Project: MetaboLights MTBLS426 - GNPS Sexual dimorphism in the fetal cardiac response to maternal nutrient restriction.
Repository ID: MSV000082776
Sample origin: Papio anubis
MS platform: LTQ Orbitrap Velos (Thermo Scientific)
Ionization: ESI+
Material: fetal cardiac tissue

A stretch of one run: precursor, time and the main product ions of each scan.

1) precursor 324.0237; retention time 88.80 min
264.987: 1000
264.003: 446
222.977: 211
179.027: 21

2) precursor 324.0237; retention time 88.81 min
307.255: 277
306.305: 779
305.306: 352
296.230: 106
282.288: 68
278.056: 178
267.299: 97
266.253: 154
265.096: 454
263.966: 1000
261.189: 66
260.262: 98
243.104: 91
240.251: 71
239.098: 94
224.208: 57
210.257: 57
209.263: 88
205.140: 106
179.965: 303
178.989: 236
99.028: 66

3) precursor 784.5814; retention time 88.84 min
767.634: 151
766.630: 106
749.715: 30
742.881: 39
726.721: 86
725.713: 923
724.656: 119
702.532: 28
699.573: 73
661.833: 28
643.758: 27
601.595: 105
600.628: 74
538.740: 30
536.443: 30
528.413: 26
511.620: 30
483.492: 25
393.366: 41
376.378: 42
184.989: 78
184.000: 1000

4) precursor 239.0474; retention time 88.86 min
222.172: 65
221.263: 506
211.152: 42
208.090: 36
201.088: 48
197.088: 117
196.080: 89
193.191: 75
182.103: 22
181.135: 224
180.070: 38
178.988: 1000
177.150: 79
175.177: 59
165.143: 37
147.090: 28
133.072: 139
108.020: 31
89.113: 90

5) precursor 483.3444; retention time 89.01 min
466.425: 753
465.498: 1000
437.351: 83
426.358: 68
425.410: 217
424.119: 58
423.347: 300
422.303: 61
414.210: 61
401.437: 60
398.375: 115
395.400: 110
369.419: 72
358.651: 56
351.346: 57
343.268: 221
329.337: 325
311.270: 48
297.358: 106
285.151: 52
227.192: 58
170.978: 85

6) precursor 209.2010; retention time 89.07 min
191.957: 111
191.129: 1000
181.120: 47
167.080: 572
166.177: 63
163.019: 98
153.195: 52
149.145: 417
138.959: 34
137.046: 50
135.152: 29
126.987: 136
125.145: 69
109.142: 48
108.067: 23
100.087: 100

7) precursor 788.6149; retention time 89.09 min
771.845: 35
770.902: 108
769.936: 21
745.720: 23
730.685: 27
729.693: 163
703.499: 35
647.787: 44
184.996: 46
184.006: 1000

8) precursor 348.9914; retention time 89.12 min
288.980: 1000
252.227: 845
220.901: 786
212.265: 634
167.123: 670
112.076: 999

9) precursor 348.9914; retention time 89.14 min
332.845: 179
331.361: 1000
321.943: 104
315.268: 130
313.358: 88
308.243: 49
307.203: 193
291.127: 198
289.203: 297
288.124: 126
286.158: 74
273.233: 233
271.248: 75
251.285: 86
250.167: 54
249.077: 41
237.260: 56
223.174: 114
195.191: 110
180.143: 160
109.075: 36
80.974: 56

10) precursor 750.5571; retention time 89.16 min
733.956: 100
732.985: 330
732.156: 56
707.577: 316
693.165: 96
691.572: 132
690.748: 193
679.142: 60
666.630: 115
665.606: 90
657.506: 60
626.797: 774
609.730: 60
521.543: 60
484.359: 97
392.345: 132
390.360: 1000
387.389: 161
365.394: 83
364.394: 300
361.419: 170
359.428: 65

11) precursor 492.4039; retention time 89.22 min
484.411: 111
483.478: 165
476.203: 121
475.454: 342
474.482: 1000
447.445: 201
436.439: 68
435.216: 66
434.325: 134
433.349: 133
432.341: 378
430.676: 84
408.128: 88
407.299: 147
405.387: 75
386.430: 135
374.303: 93
328.076: 68
282.166: 100
270.327: 116
255.998: 112
181.178: 72

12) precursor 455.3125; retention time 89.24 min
447.477: 118
446.857: 140
438.484: 418
437.323: 1000
413.211: 124
397.362: 559
396.436: 116
395.304: 372
373.109: 380
371.267: 318
370.303: 111
367.425: 182
363.128: 150
341.239: 164
329.323: 217
323.109: 133
295.030: 103
293.368: 135
268.955: 106
259.196: 121
227.128: 109
123.013: 111

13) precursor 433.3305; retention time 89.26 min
424.683: 245
416.376: 833
415.484: 997
376.256: 152
375.230: 292
374.318: 113
373.286: 436
359.337: 94
348.107: 108
322.978: 485
321.086: 339
318.904: 128
307.180: 321
293.176: 245
289.158: 1000
288.261: 245
275.128: 873
209.052: 157
148.973: 366
141.085: 752
127.071: 730
99.106: 138

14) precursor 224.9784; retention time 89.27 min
224.979: 1000
207.977: 7
207.148: 8
196.966: 28
184.967: 11
183.113: 18
182.154: 5
179.027: 16
166.957: 175
164.923: 5
162.001: 16
156.011: 6
151.123: 7
138.985: 6
138.000: 41
108.904: 17

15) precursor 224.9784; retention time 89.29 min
208.240: 102
207.186: 1000
206.035: 67
205.193: 69
201.136: 136
197.158: 236
192.054: 92
189.216: 61
184.033: 259
183.136: 288
181.989: 123
179.078: 910
168.962: 146
167.138: 169
165.069: 167
161.149: 61
151.178: 269
149.146: 176
139.026: 56
126.128: 70
119.101: 56
111.033: 61

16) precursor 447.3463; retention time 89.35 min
429.383: 53
307.212: 352
289.092: 1000
148.937: 65
141.048: 834
99.040: 199
85.037: 217

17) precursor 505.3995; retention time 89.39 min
497.125: 460
488.424: 500
487.463: 1000
469.738: 113
461.501: 165
459.430: 91
447.336: 276
446.279: 144
445.294: 363
437.381: 93
429.390: 89
424.167: 113
421.174: 104
420.206: 89
417.241: 199
400.392: 96
364.091: 109
349.316: 92
341.250: 110
286.302: 179
255.322: 163
209.157: 94

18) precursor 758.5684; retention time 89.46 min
741.752: 40
740.827: 114
722.517: 22
699.677: 90
698.722: 41
697.735: 29
642.666: 34
503.257: 43
280.955: 31
183.974: 1000

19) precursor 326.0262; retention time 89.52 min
266.990: 1000
266.006: 410
224.979: 363
223.978: 54
222.994: 28

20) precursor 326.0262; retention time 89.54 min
309.364: 198
308.358: 548
298.801: 84
284.304: 91
270.321: 87
269.228: 109
268.245: 228
267.140: 384
266.097: 1000
257.320: 42
244.213: 59
243.256: 57
240.907: 37
236.279: 41
211.144: 30
206.185: 35
181.079: 67
180.115: 68
163.071: 42
138.031: 65
123.136: 28
109.076: 69

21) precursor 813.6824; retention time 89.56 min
797.049: 93
795.923: 411
778.899: 27
771.766: 130
770.809: 70
755.618: 163
754.636: 221
753.763: 110
751.916: 34
728.777: 40
691.794: 28
673.765: 58
630.761: 52
560.646: 33
557.646: 48
531.543: 32
530.381: 29
529.315: 31
508.504: 39
487.584: 29
444.249: 33
184.014: 1000

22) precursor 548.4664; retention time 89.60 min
540.037: 591
531.506: 631
530.539: 496
513.314: 84
503.442: 79
491.472: 82
490.118: 105
489.307: 256
488.423: 112
487.148: 148
475.536: 1000
471.394: 88
463.399: 147
461.439: 130
460.235: 78
459.320: 75
454.383: 76
418.382: 158
389.395: 135
377.288: 124
306.224: 130
277.239: 73

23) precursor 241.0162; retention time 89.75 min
224.215: 22
223.116: 648
213.179: 24
205.236: 146
200.249: 56
199.140: 248
195.250: 125
182.955: 64
182.059: 670
180.965: 1000
179.147: 25
168.207: 45
167.017: 37
159.052: 46
129.167: 84
125.024: 20
113.133: 52
110.992: 50
109.058: 33

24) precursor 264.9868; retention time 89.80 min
264.987: 696
224.979: 269
223.978: 729
222.977: 1000
221.993: 65

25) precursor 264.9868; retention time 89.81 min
247.194: 1000
237.232: 26
229.167: 94
223.113: 165
209.259: 35
207.089: 99
201.148: 148
200.146: 33
191.125: 65
180.987: 48
179.948: 41
179.198: 130
167.155: 27
163.162: 65
151.107: 50
149.186: 65
134.126: 56
133.048: 208
132.164: 121
123.016: 88
109.067: 87
81.062: 99

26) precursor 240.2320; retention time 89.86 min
223.219: 270
222.103: 760
212.070: 46
199.955: 76
198.973: 81
198.027: 49
195.111: 87
194.095: 159
184.162: 59
182.008: 442
181.079: 1000
180.076: 467
166.087: 65
164.198: 109
158.992: 36
155.091: 120
152.163: 42
128.112: 38
126.024: 95
108.135: 39
100.138: 269
97.073: 64

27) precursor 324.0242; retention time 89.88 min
307.317: 162
306.281: 995
297.353: 88
290.777: 92
287.312: 152
268.303: 81
266.209: 246
265.241: 1000
264.159: 667
261.901: 140
259.813: 111
253.124: 100
251.188: 120
249.157: 116
247.304: 82
239.006: 179
236.250: 99
219.170: 73
194.961: 192
180.054: 116
179.160: 78
100.054: 121

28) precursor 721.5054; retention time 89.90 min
711.698: 216
705.332: 141
704.596: 525
703.836: 940
703.123: 520
667.957: 164
664.504: 183
663.733: 174
662.460: 183
661.520: 247
648.564: 135
637.521: 240
636.428: 171
633.800: 156
623.764: 309
622.035: 138
619.597: 137
599.654: 137
598.542: 314
597.672: 1000
575.879: 163
469.394: 161

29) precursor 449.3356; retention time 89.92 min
446.340: 433
426.109: 488
375.227: 441
302.939: 392
194.937: 397
179.027: 1000
150.028: 469
149.024: 858
148.115: 455

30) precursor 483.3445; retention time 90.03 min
475.492: 60
466.435: 493
465.474: 1000
448.431: 104
447.429: 65
441.407: 225
425.299: 170
424.378: 137
423.401: 333
409.224: 128
396.357: 70
369.393: 71
359.275: 64
343.354: 143
341.405: 64
329.347: 102
301.300: 71
297.284: 68
295.285: 87
267.305: 68
227.128: 179
137.058: 83
